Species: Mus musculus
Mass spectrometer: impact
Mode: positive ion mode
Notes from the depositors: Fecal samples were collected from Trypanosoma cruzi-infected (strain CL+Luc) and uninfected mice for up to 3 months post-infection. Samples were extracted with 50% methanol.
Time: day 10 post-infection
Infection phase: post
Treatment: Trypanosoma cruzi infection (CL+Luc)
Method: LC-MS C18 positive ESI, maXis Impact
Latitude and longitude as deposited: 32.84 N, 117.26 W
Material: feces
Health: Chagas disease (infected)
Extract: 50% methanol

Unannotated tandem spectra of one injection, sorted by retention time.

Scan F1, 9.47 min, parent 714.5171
strong (>30%): 89.0652 99.0850 115.0807 117.0964 133.0904 157.1266 175.1377 177.1162 233.1794 712.4680 712.7982
medium (5-30%): 87.0507 419.2611 447.2852 535.3470 709.4639 711.4437 712.1270

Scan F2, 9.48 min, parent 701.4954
strong (>30%): 87.0494 89.0661 99.0853 115.0803 117.0958 133.0903 157.1273 175.1369 177.1168 698.4562 698.9543 699.4542
medium (5-30%): 233.1786 389.2504 391.2348 405.2473 695.4529 698.1269

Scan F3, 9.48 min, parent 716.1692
strong (>30%): 87.0496 89.0646 99.0859 115.0802 117.0956 133.0902 157.1267 175.1371 177.1170 233.1790
medium (5-30%): 144.0820 389.2534 447.2937 491.3153 505.3346 709.4735 712.8036 713.1368

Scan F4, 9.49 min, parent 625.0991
strong (>30%): 115.0805 117.0961 133.0907 175.1364 233.1792 331.2131 377.2158 389.2545 435.2561 447.2940 461.2918 491.3212 505.3359 563.3759 609.3826 621.4210 622.0328
medium (5-30%): 157.1272

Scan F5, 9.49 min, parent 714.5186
strong (>30%): 99.0856 115.0799 117.0955 133.0903 175.1374 712.4673 712.8015
medium (5-30%): 87.0493 89.0658 157.1269 177.1166 233.1783 389.2511 433.2697 447.2949 505.3317 563.3781 712.1310

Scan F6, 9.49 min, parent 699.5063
strong (>30%): 87.0498 99.0859 115.0799 117.0957 133.0912 157.1272 175.1372 177.1164 233.1775 697.7930
medium (5-30%): 89.0648 447.2877 505.3334 637.4136 667.4255 681.4442 696.4614 697.4465

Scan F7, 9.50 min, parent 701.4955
strong (>30%): 87.0500 89.0651 99.0853 115.0811 117.0962 133.0909 157.1267 175.1360 177.1163 233.1785 698.4536 698.9581
medium (5-30%): 144.0817 389.2510 419.2655 447.2930 505.3369 695.4558

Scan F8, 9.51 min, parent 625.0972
strong (>30%): 117.0961 133.0907 157.1263 175.1369 313.2022 377.2165 389.2539 432.2698 435.2549 447.2941 461.2955 505.3347 551.3428 563.3806 609.3816 621.4192 622.0316
medium (5-30%): 622.4234

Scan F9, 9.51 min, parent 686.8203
strong (>30%): 99.0857 115.0797 117.0960 133.0919 157.1272 175.1377 177.1162 579.3728 593.3869 683.4452 683.7881
medium (5-30%): 87.0494 233.1777 391.2343 405.2519 419.2655 651.4318 684.1155

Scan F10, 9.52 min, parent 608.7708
strong (>30%): 87.0506 115.0798 117.0959 133.0918 157.1075 157.1263 175.1373 186.1284 233.1796 313.2011 331.2108 389.2518 391.2317 447.2950 505.3347 507.3164 563.3803 565.3566

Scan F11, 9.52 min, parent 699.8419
strong (>30%): 99.0852 115.0804 117.0959 133.0903 157.1264 175.1373 177.1171 233.1768 389.2505 505.3334 563.3781 621.4194 697.4543 697.7911 698.1287
medium (5-30%): 89.0652 447.2940 549.3583

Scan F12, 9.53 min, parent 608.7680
strong (>30%): 117.0957 157.1263 175.1367 233.1788 331.2131 389.2534 391.2324 447.2948 448.2976 449.2701 505.3370 563.3787 565.3572
medium (5-30%): 115.0807 313.2020 439.2777 506.3385 507.3189

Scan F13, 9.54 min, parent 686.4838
strong (>30%): 87.0504 89.0656 99.0854 115.0806 117.0961 133.0903 157.1262 175.1374 177.1173 233.1790 447.2927 683.4432
medium (5-30%): 108.0898 389.2518 419.2659 505.3329 535.3494 679.4626

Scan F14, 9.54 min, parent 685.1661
strong (>30%): 87.0491 89.0657 115.0805 117.0961 133.0910 157.1270 175.1374 233.1787 389.2489 447.2919 682.7828 683.4467
medium (5-30%): 99.0860 177.1160 505.3286 563.3752 621.4196 683.1126

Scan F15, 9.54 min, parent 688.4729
strong (>30%): 87.0500 89.0652 99.0856 115.0798 117.0963 133.0903 157.1277 175.1381 177.1179 233.1773 389.2509 447.2905 505.3350 563.3740 621.4146 679.4647
medium (5-30%): 491.3203 593.3879

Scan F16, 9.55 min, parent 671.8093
strong (>30%): 87.0499 89.0653 99.0856 115.0806 117.0961 133.0911 157.1276 175.1375 177.1159 233.1781 419.2644 447.2907 477.3038 535.3466 593.3893 621.4157 668.7797 669.4391

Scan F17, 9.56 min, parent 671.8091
strong (>30%): 87.0498 89.0652 99.0855 115.0796 117.0963 133.0909 157.1263 175.1371 233.1788 419.2639 447.2915 505.3362 668.7762 669.1113
medium (5-30%): 177.1156 389.2490 637.4127 669.4387

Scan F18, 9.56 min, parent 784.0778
strong (>30%): 117.0962 157.1266 175.1371 186.1289 233.1785 389.2533 447.2957 505.3378 563.3776 621.4189 679.4618 737.5005 780.8491 781.1832 781.5183 781.8540
medium (5-30%): 115.0804 157.1093

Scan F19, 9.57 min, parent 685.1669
strong (>30%): 115.0810 117.0960 133.0904 157.1271 175.1365 177.1166 389.2507 393.2098 447.2935 505.3345 563.3775 621.4212 679.4638 682.7834 683.1166 683.4458
medium (5-30%): 99.0857 233.1776

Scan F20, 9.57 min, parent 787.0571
strong (>30%): 117.0960 157.1084 157.1255 175.1376 186.1289 233.1786 389.2537 447.2959 505.3367 563.3777 621.4213 679.4629 737.5005 785.5355
medium (5-30%): 331.2125 506.3406 564.3818 622.4221

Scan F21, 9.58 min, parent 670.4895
strong (>30%): 99.0859 115.0812 117.0963 133.0910 157.1266 175.1367 233.1786 389.2503 447.2910 505.3350 563.3763 621.4205 668.1066 668.4387 668.7769
medium (5-30%): 177.1171 449.2735 639.3937

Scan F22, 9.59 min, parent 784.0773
strong (>30%): 99.0852 115.0808 117.0959 157.1270 175.1375 186.1288 233.1794 389.2531 447.2963 505.3364 563.3788 621.4199 679.4599 737.5031 780.8504 781.1875 781.5206 781.8528

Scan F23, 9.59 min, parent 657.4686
strong (>30%): 87.0491 115.0808 117.0960 133.0907 157.1269 175.1378 233.1793 419.2632 447.2932 505.3356 654.4345
medium (5-30%): 99.0862 177.1174 389.2523 449.2742 563.3817 593.3886 653.4114

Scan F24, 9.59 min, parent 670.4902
strong (>30%): 115.0802 117.0962 133.0903 157.1272 175.1375 233.1790 331.2120 389.2548 447.2929 505.3361 563.3770 621.4189 668.1068 668.4413 668.7731
medium (5-30%): 99.0859 349.1876 639.3964

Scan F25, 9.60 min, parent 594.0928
strong (>30%): 115.0814 117.0965 175.1376 313.1998 331.2123 389.2516 405.2479 447.2958 463.2906 505.3360 521.3309 563.3740 579.3716
medium (5-30%): 99.0858 133.0904 157.1275 388.2447 417.2673

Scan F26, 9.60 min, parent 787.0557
strong (>30%): 787.0444
medium (5-30%): 117.0962 157.1087 175.1373 186.1284 233.1777 389.2554 447.2935 505.3368 563.3770 621.4202 679.4608 737.5039 785.5347
weak (<5%): 99.0852 157.1261 506.3394 622.4254

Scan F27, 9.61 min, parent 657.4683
strong (>30%): 87.0503 99.0858 115.0805 117.0961 133.0912 157.1268 175.1371 233.1779 389.2543 447.2953 505.3377 563.3787 621.4189 653.4133 654.4307
medium (5-30%): 421.2422 479.2844 537.3278

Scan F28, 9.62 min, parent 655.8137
strong (>30%): 99.0858 115.0803 117.0960 133.0908 157.1272 175.1376 233.1797 389.2527 447.2943 505.3372 563.3779 621.4222 653.4202 653.7649 654.0999
medium (5-30%): 89.0653 177.1181 363.2020

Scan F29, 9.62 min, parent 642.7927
strong (>30%): 99.0861 115.0811 117.0961 133.0901 157.1264 175.1376 405.2458 447.2960 505.3363 639.4202 639.7555
medium (5-30%): 87.0505 233.1796 389.2523 419.2666 535.3509 621.4212 639.6698

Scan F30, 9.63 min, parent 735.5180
strong (>30%): 99.0858 115.0807 117.0960 133.0910 157.1267 175.1376 177.1175 233.1764
medium (5-30%): 87.0498 89.0650 144.0829 449.2756 623.4017 695.4554 697.4349 725.4680 732.1477 732.4840

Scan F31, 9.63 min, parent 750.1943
strong (>30%): 87.0503 99.0856 115.0807 117.0963 133.0908 157.1273 175.1379 233.1796 746.4887 746.8253 747.1600
medium (5-30%): 89.0655 108.0927 144.0820 177.1176 447.2961 505.3358 563.3812

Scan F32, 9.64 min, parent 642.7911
strong (>30%): 99.0860 115.0811 117.0959 133.0910 157.1275 175.1367 233.1778 389.2544 447.2951 493.3011 505.3354 563.3785 621.4191 639.4207
medium (5-30%): 87.0498 377.2176 639.6692 640.4211

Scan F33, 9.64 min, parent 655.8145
strong (>30%): 115.0799 117.0958 133.0910 157.1266 175.1372 233.1795 313.2041 363.2021 389.2541 447.2964 505.3364 563.3762 595.3712 621.4234 653.4240 653.7639 654.0969
medium (5-30%): 421.2435

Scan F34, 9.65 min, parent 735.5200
strong (>30%): 99.0858 115.0800 117.0960 133.0909 157.1273 175.1377 177.1164
medium (5-30%): 87.0496 89.0658 144.0829 233.1794 505.3376 535.3486 651.4323 711.4515 731.8121 732.1547 732.4837

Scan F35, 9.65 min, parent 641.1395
strong (>30%): 115.0801 117.0955 133.0909 157.1267 175.1371 233.1791 389.2536 447.2966 505.3374 563.3799 609.3808 621.4213 639.1683 639.4221
medium (5-30%): 377.2178 433.2794 493.2990 638.9158

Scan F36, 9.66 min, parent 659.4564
strong (>30%): 99.0858 117.0962 157.1276 175.1377 233.1783 331.2115 363.2024 389.2542 396.2438 425.2640 447.2961 454.2853 483.3061 505.3376 563.3813 595.3662 621.4212 653.4114

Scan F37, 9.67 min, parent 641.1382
strong (>30%): 99.0856 117.0961 133.0909 157.1274 175.1374 233.1776 389.2547 447.2948 461.2941 493.3008 505.3346 551.3414 563.3774 609.3837 621.4228 638.7540 639.0881 639.4203

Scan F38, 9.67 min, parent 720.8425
strong (>30%): 87.0495 89.0653 99.0858 115.0805 117.0961 133.0902 157.1269 175.1370 177.1172 233.1776
medium (5-30%): 447.2892 463.2906 521.3306 623.3986 681.4411 709.4705 717.4794 717.8108

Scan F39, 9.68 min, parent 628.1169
strong (>30%): 87.0499 115.0811 117.0965 133.0908 157.1265 175.1376 233.1777 371.2444 389.2531 447.2929 477.3063 505.3360 507.3187 563.3799 565.3546 621.4194 623.3976 625.0815

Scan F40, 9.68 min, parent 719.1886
strong (>30%): 87.0496 99.0860 115.0805 117.0958 133.0911 157.1274 175.1377 177.1172 233.1785 716.8022 717.1408 717.4722
medium (5-30%): 89.0654 432.2763 447.2935 463.2856 505.3369 593.3884

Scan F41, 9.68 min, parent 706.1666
strong (>30%): 87.0500 99.0853 115.0797 117.0962 133.0906 157.1275 175.1372 177.1165 233.1765 507.3144 651.4306 702.7972 703.1370 703.4703
medium (5-30%): 89.0649 449.2768 535.3469 593.3873

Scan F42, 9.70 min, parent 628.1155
strong (>30%): 89.0655 99.0862 115.0805 117.0958 133.0901 157.1266 175.1381 233.1788 333.1938 389.2534 391.2330 447.2964 449.2759 505.3383 507.3188 563.3786 621.4187 623.4011

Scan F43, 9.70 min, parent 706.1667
strong (>30%): 87.0497 99.0865 115.0800 117.0960 133.0920 157.1268 175.1372 177.1173 233.1786 702.8022
medium (5-30%): 89.0651 419.2624 463.2911 477.3054 535.3417 593.3878 653.4152 703.1353

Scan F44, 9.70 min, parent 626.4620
strong (>30%): 99.0858 115.0813 117.0962 157.1270 175.1371 233.1795 389.2544 391.2340 439.2816 447.2951 449.2742 505.3366 507.3180 563.3762 565.3588 621.4224 623.3992 624.4056

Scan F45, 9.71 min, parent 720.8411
strong (>30%): 87.0497 99.0850 115.0811 117.0965 133.0916 157.1276 175.1367 233.1775 389.2527 447.2941 505.3345 563.3794 621.4185 679.4599 717.1368 717.4767 717.8102
medium (5-30%): 549.3510

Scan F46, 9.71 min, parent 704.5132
strong (>30%): 99.0861 117.0961 133.0913 157.1273 175.1378 177.1172 233.1791 563.3763 702.1340 702.4622 702.7998
medium (5-30%): 87.0494 89.0650 115.0800 389.2495 447.2913 505.3347 621.4236

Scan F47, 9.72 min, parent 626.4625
strong (>30%): 117.0959 157.1264 175.1369 233.1776 389.2528 391.2333 410.2618 447.2949 449.2731 505.3352 507.3144 563.3783 565.3570 621.4198 623.3992 624.0810 624.4128 624.7504

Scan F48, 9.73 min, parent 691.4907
strong (>30%): 87.0502 89.0648 99.0856 115.0805 117.0955 133.0903 157.1273 175.1372 177.1174 233.1797 405.2491 419.2632 477.3053 637.4139 667.4244 681.4424 688.1267 688.4617

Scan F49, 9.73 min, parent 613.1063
strong (>30%): 99.0864 117.0957 133.0907 157.1280 175.1370 233.1792 347.2064 389.2520 405.2490 447.2960 463.2878 505.3372 521.3312 563.3799 579.3752
medium (5-30%): 87.0499 313.2025 331.2126

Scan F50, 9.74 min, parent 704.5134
strong (>30%): 99.0859 115.0811 117.0960 133.0904 157.1265 175.1379 233.1798 447.2923 563.3743 679.4627 702.1285 702.4640 702.7985
medium (5-30%): 177.1174 389.2511 393.2132 505.3363 621.4171

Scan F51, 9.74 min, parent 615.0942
strong (>30%): 117.0958 175.1375 233.1796 313.2010 331.2115 380.2492 388.2475 389.2534 405.2501 417.2676 446.2870 447.2961 463.2895 475.3065 505.3377 521.3307 563.3781 579.3728

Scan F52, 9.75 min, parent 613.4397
strong (>30%): 99.0863 117.0960 157.1261 175.1374 233.1785 331.2111 347.2083 371.2435 389.2540 405.2499 417.2693 447.2941 463.2892 475.3077 505.3366 521.3323 563.3759 579.3725

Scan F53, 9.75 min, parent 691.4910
strong (>30%): 99.0859 115.0802 117.0957 133.0905 157.1267 175.1371 233.1777 389.2487 447.2927 505.3319 563.3763 621.4175 679.4601
medium (5-30%): 87.0508 177.1160 477.3054 688.1233 688.4578

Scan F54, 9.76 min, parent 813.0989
strong (>30%): 99.0861 117.0961 157.1088 157.1269 175.1372 186.1284 233.1790 389.2531 447.2946 505.3365 563.3790 621.4205 679.4615 737.5037 795.5464
medium (5-30%): 115.0804 564.3824 680.4645

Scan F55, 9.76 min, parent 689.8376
strong (>30%): 87.0501 99.0860 115.0806 117.0964 133.0903 157.1274 175.1375 233.1771 389.2519 447.2921 505.3326 563.3729 621.4224 679.4597 687.4556 687.7899 688.1225
medium (5-30%): 177.1184

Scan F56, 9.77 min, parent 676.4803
strong (>30%): 89.0655 99.0852 115.0804 117.0958 133.0905 157.1272 175.1372 233.1792 361.2217 405.2492 477.3048 579.3765 593.3904 651.4282 673.4485 673.7838 674.1167 674.4546

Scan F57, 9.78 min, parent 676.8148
strong (>30%): 89.0657 99.0850 115.0802 117.0960 133.0901 157.1270 175.1377 233.1774 389.2512 433.2813 447.2939 477.3046 505.3360 563.3773 673.7826
medium (5-30%): 87.0495 651.4277 674.4530

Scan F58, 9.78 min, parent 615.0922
strong (>30%): 117.0955 175.1372 313.2023 331.2118 389.2531 405.2481 417.2691 446.2862 447.2958 448.2993 463.2900 475.3151 505.3361 521.3301 563.3774 579.3736
medium (5-30%): 99.0857 157.1262

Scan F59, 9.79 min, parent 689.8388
strong (>30%): 99.0861 117.0958 133.0909 157.1271 175.1373 233.1796 389.2511 447.2913 505.3322 563.3750 621.4169 679.4619 687.4527 687.7870 688.1224
medium (5-30%): 177.1173 349.1862 639.3923

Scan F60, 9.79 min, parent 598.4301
strong (>30%): 117.0963 175.1374 186.1290 233.1778 331.2129 361.2209 389.2543 419.2629 424.2762 447.2955 453.2970 477.3080 482.3188 505.3363 535.3488 563.3801 593.3887 595.3924
